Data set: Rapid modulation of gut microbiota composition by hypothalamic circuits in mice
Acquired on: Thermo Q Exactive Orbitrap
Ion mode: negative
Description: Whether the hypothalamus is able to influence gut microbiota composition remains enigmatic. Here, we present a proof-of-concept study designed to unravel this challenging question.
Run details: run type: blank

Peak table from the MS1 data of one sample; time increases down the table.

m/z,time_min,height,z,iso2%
131.011,6.50,6.1e4,-,-
388.969,6.50,3.1e4,-,-
62.001,6.50,2.9e4,-,-
182.998,6.56,2.2e5,-,-
183.005,6.56,1.1e5,-,-
178.012,6.56,6.0e4,-,-
140.000,6.61,8.6e4,-,-
181.939,6.61,8.1e4,-,-
146.962,6.61,5.5e4,-,-
305.876,6.61,5.5e4,-,-
122.977,6.61,3.5e4,-,-
101.983,6.61,2.3e4,-,-
159.079,6.61,2.2e4,-,-
112.017,6.66,6.8e4,-,-
140.011,6.66,5.7e4,-,-
262.883,6.66,4.8e4,-,-
252.942,6.66,4.6e4,-,-
119.950,6.66,3.9e4,-,-
176.029,6.66,2.9e4,-,-
247.989,6.66,2.9e4,-,-
219.909,6.66,2.8e4,-,-
91.029,6.72,1.5e5,-,-
183.005,6.72,1.0e5,-,-
91.991,6.72,4.4e4,-,-
103.041,6.72,3.6e4,-,-
193.036,6.72,3.2e4,-,-
450.286,6.72,2.8e4,-,-
159.006,6.72,2.4e4,-,-
189.078,6.72,2.4e4,-,-
183.001,6.77,9.2e4,-,-
220.927,6.77,5.7e4,-,-
202.930,6.77,5.2e4,-,-
191.021,6.77,3.2e4,-,-
180.925,6.77,3.0e4,-,-
154.967,6.77,2.5e4,-,-
157.052,6.77,2.4e4,-,-
162.057,6.77,1.8e4,-,-
183.899,6.82,1.2e5,-,-
200.987,6.82,1.1e5,-,-
185.896,6.82,7.3e4,-,-
